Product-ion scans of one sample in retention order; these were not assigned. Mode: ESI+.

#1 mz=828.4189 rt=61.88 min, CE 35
285.9810 (23), 301.1782 (100), 469.2084 (16), 519.4801 (13), 563.0350 (17), 617.3733 (26), 697.2722 (12), 773.7385 (18), 785.5850 (13), 811.2184 (32)

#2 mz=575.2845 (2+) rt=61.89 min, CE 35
429.7764 (4), 485.3922 (6), 494.2729 (100), 494.8991 (6), 557.3460 (3), 858.4458 (3), 987.5136 (25)

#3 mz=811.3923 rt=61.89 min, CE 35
272.2908 (38), 497.1215 (35), 545.1580 (40), 583.3380 (31), 649.1078 (72), 736.2912 (44), 743.6799 (50), 767.0613 (100), 779.6867 (49), 793.1808 (99)

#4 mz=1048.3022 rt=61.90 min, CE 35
738.3759 (100), 739.6710 (27), 755.3760 (32), 849.4878 (60), 855.7640 (40), 867.3794 (60), 885.3538 (75), 886.1306 (46), 900.0355 (30), 1030.4296 (30)

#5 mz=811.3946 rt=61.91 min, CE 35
271.0894 (41), 379.3152 (63), 539.4575 (36), 649.2973 (64), 677.5344 (95), 679.2733 (69), 735.8890 (58), 767.4880 (100), 792.6881 (54), 793.5427 (52)

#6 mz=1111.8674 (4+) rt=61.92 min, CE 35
639.6082 (6), 648.2837 (12), 696.0969 (9), 704.8300 (27), 1012.8982 (16), 1050.2904 (5), 1363.8800 (11), 1408.7679 (7), 1518.4301 (100), 1574.9291 (11)

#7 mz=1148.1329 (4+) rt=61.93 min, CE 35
819.8689 (13), 826.9830 (52), 876.4664 (27), 925.9999 (31), 926.8041 (19), 961.3785 (59), 1334.3502 (100), 1369.8951 (53), 1419.5154 (43), 1468.8177 (20)

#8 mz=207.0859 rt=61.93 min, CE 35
88.9156 (21), 110.9899 (12), 128.8989 (30), 133.0336 (51), 145.0516 (28), 146.9199 (30), 150.9781 (97), 176.0666 (17), 179.0351 (10), 188.9657 (100)

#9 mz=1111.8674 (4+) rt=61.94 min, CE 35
591.7889 (8), 648.2728 (18), 705.0184 (60), 1012.8732 (30), 1050.3706 (12), 1363.9570 (14), 1408.6776 (14), 1518.2457 (55), 1518.9886 (100), 1575.5449 (7)

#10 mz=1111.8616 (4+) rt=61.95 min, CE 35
591.7797 (6), 648.3641 (16), 705.0128 (26), 1012.7253 (20), 1363.8921 (14), 1408.6940 (10), 1518.6130 (100), 1519.5514 (13), 1575.1522 (7), 1575.8707 (5)

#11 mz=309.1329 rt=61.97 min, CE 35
127.0246 (7), 147.1059 (8), 199.1553 (7), 203.1479 (35), 213.0612 (100), 217.0956 (7), 229.0859 (8), 255.0922 (7), 263.1301 (12), 291.1274 (23)

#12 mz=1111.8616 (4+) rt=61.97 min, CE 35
591.9432 (6), 648.4088 (20), 704.7567 (27), 1012.7583 (19), 1050.4976 (5), 1363.5923 (5), 1408.6444 (5), 1518.4713 (100), 1519.2925 (10), 1574.9821 (6)

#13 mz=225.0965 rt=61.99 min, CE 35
146.9694 (10), 165.1039 (12), 179.1029 (9), 182.8791 (9), 183.9187 (29), 189.1369 (16), 197.0998 (14), 207.0592 (100), 208.1408 (11), 208.9556 (43)

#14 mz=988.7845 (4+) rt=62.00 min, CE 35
803.0309 (41), 908.9863 (46), 1066.8982 (56), 1067.7134 (100), 1069.9442 (37), 1116.8352 (67), 1117.7173 (40), 1173.5210 (82), 1201.9385 (67), 1202.8031 (45)

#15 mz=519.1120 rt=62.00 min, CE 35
271.0714 (62), 272.1623 (100), 433.1277 (6), 434.1021 (29), 476.1207 (5), 480.0342 (2), 485.0362 (3), 502.1763 (4)

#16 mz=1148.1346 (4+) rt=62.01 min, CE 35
869.5229 (26), 876.1584 (43), 925.9780 (53), 961.3768 (53), 962.0419 (44), 1193.8374 (22), 1334.1588 (100), 1369.7394 (48), 1419.3541 (27), 1468.9711 (30)

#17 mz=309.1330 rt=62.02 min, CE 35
147.0182 (8), 199.1728 (7), 203.1088 (35), 213.0424 (100), 216.9822 (7), 227.1910 (8), 229.0906 (8), 245.0260 (8), 273.0244 (8), 291.0706 (19)

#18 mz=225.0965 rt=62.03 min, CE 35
147.0294 (12), 165.0540 (11), 179.0595 (17), 182.9425 (17), 183.9882 (22), 189.1074 (20), 197.0607 (12), 207.0420 (100), 208.1842 (18), 208.9894 (66)

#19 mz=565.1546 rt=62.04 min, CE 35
271.0280 (100), 403.1309 (4), 433.0891 (47)

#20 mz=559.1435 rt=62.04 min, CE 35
396.8511 (33), 443.3997 (38), 477.8452 (100), 478.5524 (41), 484.5066 (39), 485.4461 (40), 523.1374 (88), 524.2107 (47), 540.6918 (91), 541.3816 (98)

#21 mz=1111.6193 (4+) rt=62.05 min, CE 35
591.8306 (5), 648.4339 (13), 695.8704 (6), 704.8083 (26), 859.4573 (6), 1012.4899 (17), 1094.4156 (6), 1363.5729 (6), 1408.6155 (6), 1518.4009 (100)

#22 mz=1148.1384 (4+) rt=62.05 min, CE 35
826.8422 (20), 876.4695 (20), 925.8605 (18), 961.4425 (35), 962.1626 (13), 1334.4103 (100), 1369.5446 (19), 1370.2620 (15), 1419.6548 (24), 1468.9198 (19)

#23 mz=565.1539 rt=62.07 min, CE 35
271.0458 (100), 403.1751 (2), 433.1174 (45)

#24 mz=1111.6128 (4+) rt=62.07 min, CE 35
535.4092 (5), 648.5404 (17), 704.8257 (23), 859.4760 (6), 903.1744 (6), 947.3715 (5), 1364.0721 (5), 1518.2653 (100), 1519.0120 (5), 1574.9127 (11)

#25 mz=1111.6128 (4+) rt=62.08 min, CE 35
648.5350 (24), 704.8452 (35), 705.4961 (19), 859.6929 (6), 1012.9518 (34), 1363.8575 (12), 1408.7524 (11), 1518.6539 (100), 1519.3876 (69), 1575.1202 (7)

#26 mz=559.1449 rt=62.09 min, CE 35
369.0909 (40), 396.7051 (69), 477.4990 (48), 478.1578 (37), 485.3646 (47), 486.3184 (43), 497.6984 (51), 512.7916 (53), 540.4372 (52), 541.3716 (100)

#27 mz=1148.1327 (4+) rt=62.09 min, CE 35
826.9019 (30), 876.4738 (28), 961.6670 (76), 1334.4349 (100), 1369.6343 (21), 1370.4835 (16), 1419.2369 (35), 1419.9320 (12), 1468.7958 (19), 1525.4468 (20)

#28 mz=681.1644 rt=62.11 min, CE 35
286.0575 (10), 301.0734 (100), 463.2110 (5), 505.1484 (3), 549.0348 (53), 595.0510 (6), 662.8387 (3), 663.5322 (2)

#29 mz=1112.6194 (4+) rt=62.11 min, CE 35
591.9652 (6), 648.3832 (11), 704.8292 (21), 705.5396 (13), 1012.8665 (20), 1364.4550 (8), 1408.6678 (5), 1518.0900 (6), 1518.8634 (100), 1519.9918 (7)

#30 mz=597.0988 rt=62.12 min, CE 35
300.9492 (20), 302.2425 (14), 389.1152 (33), 433.0765 (100), 506.8206 (12), 511.1964 (12), 525.3012 (20), 537.4932 (21), 553.0594 (98), 578.9938 (69)

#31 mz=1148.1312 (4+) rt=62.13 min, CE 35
770.7075 (15), 876.5636 (46), 925.9480 (22), 926.6415 (18), 961.6375 (46), 1334.4768 (100), 1335.3307 (31), 1370.1292 (54), 1370.7744 (27), 1419.7880 (40)

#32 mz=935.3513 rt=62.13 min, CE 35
271.1488 (42), 313.2976 (4), 433.2038 (9), 434.4818 (4), 519.2529 (100), 561.2534 (4), 669.2597 (4), 687.4193 (9), 891.3173 (3), 917.2394 (16)

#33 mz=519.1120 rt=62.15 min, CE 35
271.0723 (100), 433.1512 (23), 475.1484 (3), 501.0712 (2)

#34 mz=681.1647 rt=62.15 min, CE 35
258.0837 (2), 286.0400 (10), 301.0847 (100), 433.2683 (2), 463.1095 (4), 505.2227 (3), 549.0636 (47), 594.9820 (7)

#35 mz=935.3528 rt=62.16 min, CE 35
271.0885 (46), 432.9134 (9), 475.2571 (5), 501.0530 (4), 519.1581 (100), 669.3879 (16), 687.1666 (8), 773.1749 (7), 848.9289 (6), 917.1959 (16)

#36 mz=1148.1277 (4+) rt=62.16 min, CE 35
826.9596 (20), 876.5494 (39), 926.0538 (42), 961.2587 (20), 961.9351 (34), 1334.4921 (100), 1335.1969 (27), 1370.3693 (31), 1419.4315 (59), 1526.2321 (13)

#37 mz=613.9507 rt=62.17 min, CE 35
365.1116 (15), 469.2928 (19), 481.3941 (20), 497.7397 (27), 553.4630 (33), 555.4805 (24), 569.1656 (28), 582.0287 (18), 595.4014 (100), 596.4012 (74)

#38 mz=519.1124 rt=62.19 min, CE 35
271.0380 (100), 433.1332 (20), 475.2380 (3)

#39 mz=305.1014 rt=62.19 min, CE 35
202.9694 (100)

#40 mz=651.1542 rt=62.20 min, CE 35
271.0333 (100), 272.1953 (69), 273.1559 (57), 477.0563 (5), 519.1172 (20), 520.0519 (31), 521.1966 (100), 565.7066 (5), 567.1401 (7), 634.7440 (7)

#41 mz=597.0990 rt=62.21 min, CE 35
301.9956 (12), 388.9970 (20), 433.0334 (100), 516.2680 (15), 537.4420 (12), 552.6019 (21), 553.2374 (74), 560.9753 (12), 565.3868 (11), 579.2656 (44)

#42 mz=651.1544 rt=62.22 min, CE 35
271.0633 (100), 403.2287 (2), 433.1064 (6), 475.1092 (3), 519.0761 (61), 565.0430 (6)

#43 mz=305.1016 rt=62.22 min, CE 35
203.0224 (100)

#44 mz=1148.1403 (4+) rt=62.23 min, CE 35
686.5502 (7), 827.3604 (9), 876.6210 (18), 926.2062 (26), 961.6844 (45), 1334.5739 (100), 1369.6022 (8), 1370.3423 (22), 1419.4811 (33), 1469.1216 (12)

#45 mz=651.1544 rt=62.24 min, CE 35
271.0297 (90), 272.0836 (58), 273.1388 (63), 434.1351 (6), 435.0172 (7), 519.0215 (11), 520.0916 (36), 521.1613 (100), 566.9854 (9), 635.2372 (8)

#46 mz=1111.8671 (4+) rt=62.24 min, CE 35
648.3193 (10), 649.1027 (12), 705.1358 (36), 706.1315 (7), 1013.2122 (31), 1364.4652 (10), 1408.7714 (7), 1409.7444 (8), 1518.6288 (50), 1519.4132 (100)

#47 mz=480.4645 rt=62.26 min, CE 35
273.0936 (37), 318.2883 (100), 333.2542 (38), 346.2089 (32), 363.0641 (35), 420.2845 (51), 423.2537 (41), 438.1705 (48), 462.3754 (82), 463.2562 (42)

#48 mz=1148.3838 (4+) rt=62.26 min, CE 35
827.0760 (32), 876.6136 (34), 926.2589 (37), 961.6450 (63), 1334.1562 (18), 1334.8895 (100), 1370.1119 (45), 1419.5553 (35), 1420.3168 (22), 1470.0851 (16)

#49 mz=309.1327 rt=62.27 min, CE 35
203.0641 (6), 204.1353 (30), 212.9484 (23), 214.1036 (100), 228.0923 (6), 230.1558 (7), 246.0911 (7), 256.0673 (6), 264.2318 (6), 292.1641 (12)

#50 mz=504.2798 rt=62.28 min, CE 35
357.2400 (100), 423.4037 (6), 447.1241 (19), 455.2756 (9), 459.3044 (8), 460.4438 (9), 468.9276 (17), 472.2803 (7), 486.2519 (33), 487.2220 (13)

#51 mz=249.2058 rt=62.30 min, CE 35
100.9618 (4), 114.9203 (34), 116.9262 (14), 172.9635 (100), 174.9169 (6), 189.0808 (4), 190.9488 (4), 217.1239 (2), 221.0962 (4), 231.0256 (24)

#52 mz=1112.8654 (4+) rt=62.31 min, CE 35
648.2210 (8), 648.9487 (14), 704.8009 (24), 705.5323 (32), 859.8013 (10), 1013.0623 (28), 1364.4767 (27), 1408.6368 (9), 1518.6759 (77), 1519.4496 (100)

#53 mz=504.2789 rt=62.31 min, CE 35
167.1115 (9), 357.2401 (100), 370.1732 (8), 371.2798 (10), 396.0726 (8), 430.2329 (8), 486.2241 (23), 487.1044 (16), 491.7255 (16), 495.6929 (8)

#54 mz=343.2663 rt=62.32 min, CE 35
307.0854 (3), 325.2122 (100)

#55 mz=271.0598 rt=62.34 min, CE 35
119.0503 (15), 120.8591 (11), 144.9998 (13), 152.9765 (100), 203.1178 (24), 225.0716 (23), 228.9836 (31), 242.9417 (19), 252.1020 (26), 253.0905 (71)

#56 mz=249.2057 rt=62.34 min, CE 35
100.9504 (8), 115.0038 (28), 116.9550 (13), 159.0496 (2), 172.9883 (100), 175.2059 (6), 191.0772 (4), 206.9397 (3), 221.0132 (3), 231.0390 (23)

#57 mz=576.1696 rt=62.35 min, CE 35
203.2421 (73), 338.8268 (20), 365.1899 (12), 394.6694 (16), 395.2902 (54), 494.3964 (100), 495.1534 (12), 541.3051 (12), 557.4695 (18), 558.5418 (18)

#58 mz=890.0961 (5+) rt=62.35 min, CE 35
591.9669 (19), 648.4499 (33), 696.4213 (24), 704.7441 (47), 705.5361 (44), 1012.4460 (61), 1013.0877 (100), 1045.3276 (20), 1050.7722 (21), 1088.2939 (12)

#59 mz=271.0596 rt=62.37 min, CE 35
118.9453 (16), 144.9834 (13), 153.0045 (100), 202.9486 (29), 210.9874 (14), 224.9779 (26), 229.1090 (39), 243.1788 (10), 252.2907 (25), 253.1872 (71)

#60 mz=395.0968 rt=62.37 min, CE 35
118.9600 (4), 146.9709 (100), 165.0596 (4), 231.1281 (3), 291.0970 (9), 335.3133 (3), 376.3337 (5), 377.1901 (34)

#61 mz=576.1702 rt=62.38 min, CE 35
203.1713 (55), 271.2467 (12), 301.1302 (10), 320.2792 (17), 320.8804 (13), 395.2211 (66), 494.4062 (100), 495.3502 (14), 557.2145 (10), 558.2025 (18)

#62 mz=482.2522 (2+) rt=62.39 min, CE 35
262.2076 (12), 335.1610 (8), 347.1375 (12), 381.2119 (7), 392.4273 (10), 401.2122 (100), 422.4944 (7), 455.2646 (9), 464.2847 (23), 801.4161 (48)

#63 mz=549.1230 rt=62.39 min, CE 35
301.0613 (100), 463.0337 (22), 505.1989 (3), 530.4805 (2), 531.3460 (3)

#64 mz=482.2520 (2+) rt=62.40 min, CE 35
380.2103 (5), 401.2633 (100), 420.7128 (10), 423.2613 (5), 455.2282 (6), 464.2096 (12), 465.1269 (12), 473.2982 (10), 541.4072 (13), 801.5093 (54)

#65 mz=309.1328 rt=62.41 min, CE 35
200.1151 (7), 203.1895 (7), 204.0533 (33), 213.0064 (15), 214.0690 (100), 218.1546 (9), 228.0106 (7), 246.1281 (8), 264.2242 (8), 292.1617 (18)

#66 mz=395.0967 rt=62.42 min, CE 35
119.0066 (6), 127.0003 (3), 147.0401 (100), 165.0074 (6), 231.1275 (4), 291.0403 (14), 307.3691 (3), 335.1758 (4), 376.3152 (6), 377.2488 (34)

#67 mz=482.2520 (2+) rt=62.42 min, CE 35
261.2202 (3), 262.1467 (5), 392.2646 (4), 401.2683 (100), 464.2449 (5), 465.3765 (3), 473.4300 (3), 541.1990 (9), 801.3615 (30)

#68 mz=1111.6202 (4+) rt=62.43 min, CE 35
433.0202 (30), 519.2548 (25), 639.4894 (34), 691.0126 (42), 705.0523 (34), 859.5460 (31), 1363.8855 (60), 1518.0585 (100), 1518.6680 (34), 1575.3033 (25)

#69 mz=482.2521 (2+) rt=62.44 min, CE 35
262.1433 (3), 392.2876 (5), 401.3184 (100), 455.2473 (3), 464.3943 (7), 465.2396 (3), 473.2173 (3), 541.3879 (9), 801.4377 (41), 802.5598 (3)

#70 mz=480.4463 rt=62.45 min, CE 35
311.2491 (5), 333.1398 (100), 342.2832 (5), 345.2063 (12), 359.1521 (9), 398.7279 (8), 423.2321 (8), 436.2578 (4), 448.3026 (7), 462.2934 (32)

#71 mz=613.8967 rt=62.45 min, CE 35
383.1956 (15), 437.2766 (18), 438.5240 (12), 479.2986 (14), 484.2839 (16), 532.4390 (14), 546.9470 (18), 569.3639 (21), 595.3575 (39), 596.3704 (100)

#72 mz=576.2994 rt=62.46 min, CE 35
203.1762 (48), 271.1787 (10), 395.1116 (100), 438.3856 (7), 485.9517 (7), 494.7198 (60), 511.3749 (7), 532.6105 (10), 544.4059 (7), 558.1068 (36)

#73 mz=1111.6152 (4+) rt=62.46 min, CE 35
320.9721 (18), 638.6079 (21), 691.0806 (17), 704.9446 (100), 859.0353 (41), 1017.9419 (25), 1057.2609 (25), 1067.4563 (23), 1363.7045 (27), 1518.3048 (75)

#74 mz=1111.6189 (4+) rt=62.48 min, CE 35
648.2928 (10), 704.8347 (22), 821.4036 (22), 950.3347 (22), 983.4497 (10), 1012.8599 (23), 1363.9597 (9), 1408.6902 (9), 1518.5709 (100), 1519.5015 (12)

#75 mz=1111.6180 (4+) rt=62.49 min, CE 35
591.7422 (6), 648.3568 (10), 704.7494 (20), 821.2866 (4), 859.4481 (5), 1012.6633 (18), 1050.5001 (5), 1363.7345 (8), 1408.7074 (7), 1518.5187 (100)

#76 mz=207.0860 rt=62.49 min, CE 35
89.0069 (19), 110.9373 (11), 128.9845 (33), 133.0595 (53), 145.0958 (28), 146.9017 (22), 150.9519 (97), 176.0782 (17), 179.1215 (7), 189.0114 (100)

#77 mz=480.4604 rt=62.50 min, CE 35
271.0642 (9), 297.3694 (10), 333.2636 (100), 344.8954 (11), 392.7630 (7), 399.1375 (7), 423.1086 (15), 437.1486 (11), 440.7493 (9), 462.3300 (23)

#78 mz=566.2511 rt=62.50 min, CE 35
271.0133 (85), 272.0952 (100), 401.3022 (15), 404.1199 (23), 419.2673 (28), 433.4030 (40), 434.2024 (57), 473.2584 (13), 534.1719 (26), 548.1218 (92)

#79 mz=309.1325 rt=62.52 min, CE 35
199.0492 (7), 203.0310 (32), 213.1064 (100), 217.0500 (8), 227.1296 (4), 229.0824 (10), 245.0099 (6), 263.1185 (6), 273.1187 (5), 291.1266 (7)

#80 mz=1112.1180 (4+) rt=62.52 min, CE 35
592.0356 (5), 648.3308 (13), 695.9242 (4), 704.9028 (23), 821.4305 (6), 950.4579 (7), 1012.7449 (15), 1364.0078 (12), 1408.6827 (8), 1518.5065 (100)

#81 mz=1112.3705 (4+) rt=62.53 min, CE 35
648.2729 (11), 704.9957 (42), 821.3539 (60), 950.2982 (60), 983.4193 (24), 1012.8623 (23), 1364.5348 (10), 1518.2218 (42), 1518.9006 (100), 1575.1880 (9)

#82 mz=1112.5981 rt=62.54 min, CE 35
648.4882 (12), 675.4737 (12), 696.1848 (6), 705.0016 (29), 820.8912 (8), 821.4983 (74), 932.4208 (12), 950.3741 (100), 983.4282 (43), 1012.8755 (14)

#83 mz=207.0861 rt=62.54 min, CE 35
88.9840 (21), 110.9942 (9), 128.9559 (28), 133.0287 (45), 144.9205 (29), 146.9352 (26), 151.0350 (77), 176.0510 (17), 177.0874 (9), 189.0273 (100)

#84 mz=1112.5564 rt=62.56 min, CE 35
648.4021 (11), 675.4448 (9), 705.1346 (31), 821.3699 (84), 859.4998 (5), 932.5116 (13), 950.3156 (100), 982.9373 (7), 983.5470 (41), 1012.9282 (18)

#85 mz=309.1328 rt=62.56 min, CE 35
199.0278 (6), 203.0629 (32), 213.0571 (100), 217.1007 (8), 227.0532 (5), 229.1031 (8), 245.0657 (9), 263.0750 (6), 273.1821 (5), 291.2448 (8)

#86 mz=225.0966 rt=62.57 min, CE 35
104.9001 (7), 147.1168 (10), 165.0586 (11), 182.9263 (11), 183.8590 (33), 189.1501 (20), 196.9781 (12), 207.0058 (100), 208.0892 (21), 209.0511 (56)

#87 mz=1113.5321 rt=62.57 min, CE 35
676.5168 (10), 705.1981 (7), 821.3757 (34), 822.3536 (88), 876.4042 (6), 933.4932 (12), 950.7076 (40), 951.5104 (100), 983.4860 (11), 984.4756 (43)

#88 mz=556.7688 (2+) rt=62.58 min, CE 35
350.7840 (38), 452.4904 (21), 475.6677 (100), 520.7579 (23), 538.0057 (16), 538.6509 (18), 539.3406 (29), 718.1510 (17), 787.3939 (22), 950.3810 (35)

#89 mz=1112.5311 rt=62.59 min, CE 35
648.2825 (6), 675.4402 (12), 705.0109 (25), 821.2877 (83), 875.4697 (6), 932.4617 (9), 950.4165 (100), 983.2882 (40), 1012.9070 (11), 1037.4917 (5)

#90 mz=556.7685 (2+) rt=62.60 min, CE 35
350.6605 (15), 475.0995 (28), 475.7460 (100), 512.7127 (11), 520.7488 (18), 529.7250 (13), 537.9933 (10), 538.6674 (35), 718.4583 (13), 950.4146 (12)

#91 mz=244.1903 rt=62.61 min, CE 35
226.1602 (100)

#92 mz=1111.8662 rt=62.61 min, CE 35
517.2710 (14), 591.9036 (23), 639.2167 (17), 648.4042 (28), 695.9162 (17), 704.7626 (100), 859.5201 (23), 1012.6986 (12), 1070.4712 (13), 1094.7335 (15)

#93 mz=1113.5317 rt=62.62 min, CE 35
676.3499 (9), 705.4183 (8), 821.4180 (35), 822.3551 (85), 933.4880 (10), 950.4684 (38), 951.3690 (100), 983.4777 (17), 984.3263 (45), 1013.5874 (7)

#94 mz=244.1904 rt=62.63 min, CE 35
226.1546 (100)

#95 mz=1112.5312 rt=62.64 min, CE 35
648.5031 (10), 675.2462 (9), 704.7864 (10), 705.4650 (7), 821.3647 (77), 875.4410 (4), 932.4708 (9), 950.4248 (100), 983.3354 (39), 1012.8348 (10)

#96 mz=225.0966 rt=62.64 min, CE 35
147.0764 (8), 165.1709 (13), 179.1620 (10), 182.9365 (12), 183.9610 (24), 189.1114 (15), 197.1475 (10), 207.0662 (100), 208.0977 (14), 209.0744 (48)

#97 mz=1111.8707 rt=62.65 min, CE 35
514.0897 (11), 591.5676 (27), 639.3902 (18), 648.3770 (33), 704.9161 (100), 705.7095 (16), 797.4194 (12), 859.4878 (36), 1012.7893 (72), 1087.6479 (15)

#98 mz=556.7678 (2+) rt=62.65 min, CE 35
350.6660 (6), 466.8069 (8), 475.7072 (100), 512.7917 (4), 538.8091 (11), 547.7964 (5), 548.4603 (3), 644.1827 (4), 718.3448 (7), 950.3713 (6)

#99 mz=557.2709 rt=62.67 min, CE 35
309.1985 (4), 393.1010 (3), 411.3223 (5), 466.8311 (24), 475.7227 (100), 476.5128 (9), 496.6516 (4), 515.7286 (3), 538.9167 (20), 547.8431 (9)

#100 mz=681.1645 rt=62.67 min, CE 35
258.0224 (2), 286.1591 (10), 301.1680 (100), 463.2299 (2), 505.1583 (3), 549.0317 (50), 595.0021 (7)

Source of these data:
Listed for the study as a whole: Petroselinum crispum, blank sample
MS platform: LTQ-FT (Thermo Fisher Scientific)
Sample: treatment: greenhouse grown; tissue: shoot; organism: Petroselinum crispum; cultivar: Paramount
Project: LC-MS analysis of parsley
Repository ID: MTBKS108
